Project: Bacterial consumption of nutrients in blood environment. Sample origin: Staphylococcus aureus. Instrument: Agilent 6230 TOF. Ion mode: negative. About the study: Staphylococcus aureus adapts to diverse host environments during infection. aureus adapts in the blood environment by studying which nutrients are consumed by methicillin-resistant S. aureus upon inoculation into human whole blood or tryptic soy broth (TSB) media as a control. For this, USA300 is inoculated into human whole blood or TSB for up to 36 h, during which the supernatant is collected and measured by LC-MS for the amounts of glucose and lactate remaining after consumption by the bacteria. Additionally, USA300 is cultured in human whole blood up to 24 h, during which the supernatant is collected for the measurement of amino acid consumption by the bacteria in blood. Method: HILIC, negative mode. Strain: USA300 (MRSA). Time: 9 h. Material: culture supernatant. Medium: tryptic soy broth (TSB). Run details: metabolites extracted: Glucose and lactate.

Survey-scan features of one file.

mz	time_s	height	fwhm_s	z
238.987	114	2.6e4	15	-
501.139	114	2.3e4	7	1
544.994	114	1.8e4	9	-
180.981	114	6.5e3	10	-
1021.586	114	6.0e3	13	-
171.010	114	5.7e3	11	-
343.028	115	3.6e4	7	1
467.153	115	2.2e4	10	-
459.171	115	1.9e4	6	1
267.058	115	1.0e4	8	-
463.086	115	9.6e3	10	-
1066.928	115	9.4e3	9	-
135.029	115	8.1e3	24	-
723.278	115	7.7e3	8	-
460.105	115	6.6e3	9	-
458.011	115	6.5e3	4	-
596.214	115	6.3e3	9	-
430.095	115	6.1e3	5	-
782.347	115	5.8e3	6	-
350.102	115	5.4e3	4	-
555.268	115	5.4e3	5	-
388.064	116	3.6e4	12	1
647.063	116	3.4e4	8	1
266.966	116	3.3e4	12	-
510.087	116	3.2e4	8	-
523.013	116	3.2e4	9	-
283.032	116	3.0e4	9	-
565.188	116	2.6e4	9	-
381.013	116	2.4e4	9	-
517.133	116	2.4e4	10	1
497.160	116	2.0e4	14	-
602.196	116	1.8e4	12	-
889.069	116	1.6e4	12	1
642.971	116	1.5e4	10	-
454.110	116	1.5e4	9	-
1056.964	116	1.4e4	13	-
683.284	116	1.3e4	7	1
395.128	116	1.2e4	9	-
1158.987	116	1.1e4	11	-
557.138	116	9.4e3	8	-
473.095	116	9.4e3	7	-
268.988	116	8.7e3	10	-
656.212	116	8.5e3	12	-
185.054	116	8.2e3	6	-
365.045	116	7.7e3	10	-
285.047	116	7.4e3	6	-
290.085	116	6.5e3	6	-
416.104	116	6.4e3	9	-
1107.008	116	6.4e3	9	-
626.220	116	6.3e3	4	-
541.249	116	6.1e3	5	-
791.092	116	6.1e3	8	-
681.251	116	6.0e3	10	-
673.156	116	5.7e3	4	-
350.929	116	5.5e3	12	-
514.115	116	5.5e3	8	-
621.179	116	5.3e3	10	-
567.148	117	1.8e4	13	-
1027.362	117	1.3e4	8	1
254.912	117	1.2e4	14	-
329.011	117	1.2e4	8	-
1003.294	117	8.2e3	7	-
590.176	117	5.7e3	10	-
612.193	117	5.5e3	9	-
671.135	118	4.8e4	10	-
1125.340	118	3.8e4	9	1
455.086	118	1.9e4	11	-
252.953	118	9.8e3	13	-
197.893	118	9.7e3	11	-
624.208	118	9.4e3	10	-
445.156	118	9.0e3	8	-
735.225	118	5.9e3	23	-
187.000	119	4.0e4	45	-
987.046	119	2.5e4	13	1
282.962	119	2.4e4	10	-
891.385	119	1.1e4	13	1
184.983	119	1.0e4	15	-
251.042	119	8.9e3	7	-
323.062	119	8.3e3	11	-
272.923	119	7.9e3	13	-
669.269	119	7.8e3	7	-
747.129	120	3.2e4	12	1
215.066	121	4.8e4	11	1
527.174	121	2.0e4	13	-
431.139	121	6.6e3	11	-
1103.358	121	5.7e3	6	-
1085.023	122	1.9e4	16	1
725.241	122	1.0e4	16	1
380.938	122	5.5e3	14	-
965.064	123	1.9e4	12	-
466.063	123	1.1e4	12	1
1183.002	123	6.2e3	12	1
1021.611	123	5.9e3	7	-
469.099	124	1.0e4	16	-
869.079	124	8.6e3	16	-
368.085	124	7.3e3	11	-
666.235	124	5.8e3	11	-
530.979	125	2.2e4	14	1
413.025	125	1.6e4	10	-
442.086	126	3.1e4	17	1
944.875	126	5.8e3	12	-
628.956	127	4.1e4	12	1
582.182	127	1.7e4	20	-
606.974	127	1.0e4	12	-
453.136	128	3.3e4	12	1
566.220	128	9.7e3	13	1
152.995	128	8.0e3	13	-
846.893	128	7.8e3	12	-
726.933	128	6.9e3	10	-
250.971	129	1.5e4	14	-
748.916	129	5.4e3	14	-
483.147	131	1.3e4	25	-
571.129	131	1.3e4	19	-
318.888	131	5.9e3	13	-
608.835	132	2.6e4	30	-
586.853	132	2.2e4	27	-
632.790	132	9.7e3	29	-
496.862	132	5.6e3	32	-
783.067	133	5.9e3	12	-
467.154	134	2.8e4	13	1
421.005	134	2.1e4	21	1
513.157	134	1.9e4	15	-
565.131	134	1.8e4	14	1
670.041	134	1.5e4	13	-
514.828	134	1.1e4	35	-
865.996	134	5.6e3	13	-
550.083	135	4.7e4	13	-
768.018	135	2.3e4	12	-
985.955	135	6.1e3	12	-
908.150	136	3.1e4	9	1
788.191	136	1.4e4	11	1
648.061	136	1.0e4	13	-
1126.084	136	1.0e4	11	-
887.977	136	6.0e3	13	-
810.171	137	2.0e4	10	1
1006.127	137	1.4e4	10	1
494.257	137	8.4e3	7	-
354.125	137	7.6e3	11	-
1028.104	137	6.3e3	11	-
490.881	137	6.2e3	27	-
392.903	138	2.8e4	32	-
496.073	138	1.0e4	13	-
624.191	139	1.4e4	19	-
513.822	139	8.6e3	33	3
621.156	140	3.3e4	13	-
523.179	140	2.8e4	14	1
839.092	140	8.4e3	14	1
596.192	140	5.8e3	17	-
809.081	141	4.5e4	11	1
398.095	141	8.7e3	21	-
741.117	141	7.8e3	13	1
711.105	142	2.6e4	11	1
907.059	142	1.7e4	11	-
1027.016	142	1.4e4	12	-
689.125	142	1.3e4	10	-
608.195	142	1.2e4	11	-
1124.995	142	9.7e3	11	-
439.123	142	7.9e3	14	-
851.211	142	6.5e3	18	-
1056.994	142	6.3e3	8	-
308.939	142	5.9e3	45	-
414.874	143	1.1e4	38	-
929.040	143	1.1e4	10	1
1015.378	143	8.5e3	13	1
395.190	143	8.3e3	12	1
195.950	144	1.7e4	42	-
733.147	144	1.4e4	16	1
635.170	145	1.2e4	20	-
62.965	145	9.2e3	45	-
537.098	145	7.3e3	16	-
1069.145	145	5.3e3	22	1
651.096	146	8.6e3	32	1
972.172	146	8.0e3	17	-
766.792	146	6.8e3	24	-
1135.337	147	1.7e4	12	1
1037.363	147	8.6e3	18	1
656.246	147	6.2e3	26	-
747.236	148	3.0e4	13	1
873.192	148	1.9e4	20	1
384.080	148	1.8e4	26	1
826.771	148	1.7e4	31	-
482.057	148	1.5e4	23	-
143.977	148	1.0e4	58	-
468.043	148	6.7e3	26	-
453.136	149	2.0e4	14	1
971.169	149	1.8e4	20	-
583.198	149	1.3e4	23	1
551.118	149	1.2e4	11	1
965.171	149	1.0e4	13	1
318.886	149	7.0e3	41	-
584.187	149	5.4e3	9	-
672.176	149	5.3e3	21	-
510.160	150	1.8e4	23	-
543.135	150	8.1e3	22	-
1091.127	150	7.0e3	16	-
649.259	151	3.6e4	14	1
717.803	151	1.2e4	24	-
867.194	151	1.1e4	12	1
652.222	151	1.0e4	15	-
1115.948	152	2.3e4	25	1
668.815	152	1.8e4	17	-
334.880	152	1.7e4	28	-
655.237	152	1.6e4	11	-
98.973	152	1.4e4	64	-
512.070	152	1.3e4	14	-
432.856	152	1.1e4	41	-
235.946	152	6.9e3	15	-
335.960	153	3.6e4	21	1
159.964	153	3.4e4	50	-
655.966	153	1.9e4	14	1
352.889	153	1.6e4	26	-
226.863	153	1.4e4	22	-
946.728	153	9.7e3	15	-
370.064	153	9.2e3	14	-
777.783	153	8.9e3	17	-
873.903	153	8.7e3	13	-
551.281	153	6.3e3	15	-
536.008	154	2.0e4	15	-
679.806	154	8.8e3	16	-
414.091	155	3.5e4	18	1
1017.971	155	3.5e4	38	1
619.827	155	1.1e4	20	-
272.923	155	9.9e3	21	-
775.925	155	7.4e3	15	-
364.943	156	3.0e4	30	-
848.753	156	1.8e4	21	-
469.101	156	1.7e4	18	-
395.126	156	1.5e4	25	-
557.990	156	1.4e4	15	-
294.871	156	1.3e4	16	-
788.773	156	6.2e3	11	-
429.033	156	6.1e3	11	-
423.159	157	3.6e4	19	-
638.206	157	2.8e4	14	1
1158.987	157	2.1e4	25	-
439.042	157	1.4e4	5	-
739.785	157	5.5e3	10	-
750.775	158	2.1e4	27	-
264.946	158	1.9e4	32	-
268.988	158	1.8e4	18	-
1071.418	158	5.8e3	18	-
532.840	159	4.2e4	32	-
409.144	159	3.8e4	19	1
437.175	159	1.7e4	19	-
254.911	159	1.6e4	24	-
291.048	159	8.5e3	13	-
326.991	159	8.0e3	24	-
504.054	159	6.6e3	27	-
372.080	159	6.5e3	10	-
254.977	159	5.3e3	10	-
685.243	160	2.9e4	11	1
242.076	160	1.5e4	15	-
701.048	160	1.0e4	17	-
581.092	160	9.4e3	17	-
365.048	160	8.5e3	15	-
540.221	160	6.6e3	15	-
985.899	160	5.9e3	12	-
1037.995	160	5.8e3	17	-
229.046	161	4.3e4	11	1
1056.966	161	3.2e4	30	1
266.967	161	2.8e4	20	-
550.024	161	2.6e4	13	1
166.968	161	1.9e4	33	-
197.894	161	1.4e4	24	-
568.200	161	1.4e4	16	-
168.986	161	1.4e4	29	-
239.074	161	1.1e4	12	-
301.057	161	1.0e4	19	-
553.119	161	9.8e3	28	-
296.988	161	8.9e3	11	-
564.206	161	8.1e3	11	-
478.065	161	7.6e3	12	-
1067.929	161	6.4e3	68	-
174.946	161	6.1e3	30	-
273.988	161	5.4e3	18	-
222.969	161	5.3e3	14	-
114.933	162	2.7e4	39	-
587.253	162	2.1e4	71	1
277.033	162	2.0e4	15	-
887.918	162	1.7e4	15	-
388.065	162	1.2e4	19	-
380.085	162	1.1e4	12	-
421.014	162	9.9e3	16	-
337.053	162	9.6e3	20	-
498.057	162	9.4e3	17	-
1007.878	162	8.6e3	17	-
1159.991	162	7.5e3	30	-
435.032	162	6.0e3	12	-
529.134	162	5.5e3	8	-
759.364	162	5.3e3	14	-
572.006	163	4.4e4	16	1
400.075	163	3.8e4	17	-
142.928	163	2.8e4	89	-
909.900	163	8.3e3	15	-
516.228	163	8.3e3	9	-
171.009	163	8.1e3	51	-
941.314	163	7.8e3	17	-
184.983	163	7.4e3	14	-
113.933	163	6.7e3	45	-
529.124	163	5.5e3	12	-
523.089	164	1.2e4	14	-
1057.887	164	1.2e4	5	-
130.928	164	1.1e4	60	-
522.093	164	8.1e3	16	-
240.995	164	7.3e3	27	-
1009.159	164	6.6e3	16	-
603.074	164	6.4e3	19	-
367.103	164	5.9e3	8	-
272.994	164	5.7e3	20	-
263.014	164	5.5e3	12	-
789.941	165	2.0e4	15	1
612.158	165	1.6e4	20	1
691.964	165	1.4e4	17	-
1129.119	165	7.7e3	15	1
791.227	165	6.2e3	15	-
115.920	166	4.4e4	83	-
1055.891	166	3.3e4	53	-
813.210	166	2.2e4	13	1
911.185	166	1.9e4	15	1
1053.874	166	1.3e4	29	-
278.044	166	8.3e3	6	-
421.112	166	5.8e3	18	-
133.923	167	2.2e4	86	-
474.030	167	1.8e4	18	1
252.910	167	7.8e3	7	-
173.009	167	7.6e3	54	-
409.076	167	7.3e3	12	-
811.924	167	7.2e3	15	-
499.134	167	6.8e3	14	-
138.972	167	5.4e3	36	-
356.067	168	1.5e4	13	-
625.224	168	1.3e4	14	1
376.054	168	1.1e4	18	-
1031.143	168	1.1e4	13	1
593.987	168	1.1e4	17	-
611.175	168	9.2e3	8	-
933.167	168	8.4e3	13	-
504.151	168	8.0e3	19	-
553.131	168	7.5e3	11	-
440.084	168	6.2e3	5	-
443.114	168	5.4e3	11	-
421.105	168	5.3e3	8	-
370.043	169	4.5e4	12	1
356.073	169	1.5e4	10	-
495.088	169	1.3e4	16	-
715.232	169	1.0e4	12	1
362.026	169	8.9e3	42	-
356.017	169	8.5e3	9	-
554.242	169	6.9e3	9	-
1151.103	169	5.3e3	11	-
406.075	170	3.0e4	23	-
424.114	170	2.2e4	17	-
513.194	170	2.2e4	12	-
395.060	170	2.1e4	21	-
216.927	170	2.1e4	59	-
568.264	170	1.2e4	17	-
514.181	170	8.6e3	10	-
184.986	170	6.1e3	20	-
835.191	170	5.9e3	11	-
302.095	170	5.7e3	13	-
610.141	170	5.6e3	9	-
204.971	170	5.4e3	80	-
713.946	170	5.3e3	14	-
385.135	171	3.4e4	14	1
271.990	171	3.1e4	36	-
215.032	171	1.8e4	13	-
485.123	171	1.6e4	24	-
338.074	171	1.3e4	12	-
319.088	171	1.2e4	13	-
426.159	171	1.2e4	12	-
582.282	171	1.2e4	14	-
471.110	171	9.6e3	22	-
362.111	171	9.2e3	12	-
326.134	171	9.1e3	12	-
165.023	171	8.0e3	8	-
138.859	171	8.0e3	33	-
496.012	171	7.6e3	14	-
527.243	171	7.6e3	19	-
225.059	171	6.8e3	15	-
617.253	171	6.3e3	9	-
324.083	171	6.3e3	8	-
275.058	171	6.2e3	5	-
555.177	171	5.5e3	6	-
373.068	171	5.3e3	17	-
554.181	172	1.4e4	27	-
428.116	172	8.6e3	13	-
570.155	172	5.9e3	24	-
494.176	172	5.7e3	5	-
362.941	172	5.6e3	60	-
434.863	173	2.2e4	38	-
137.967	173	2.2e4	109	-
455.115	173	1.4e4	17	-
231.931	173	1.4e4	62	-
423.144	173	1.2e4	7	-
357.112	173	1.0e4	7	-
314.054	173	8.0e3	32	-
192.022	174	3.9e4	46	-
652.799	174	2.1e4	28	-
554.822	174	1.9e4	25	-
709.243	174	1.7e4	14	1
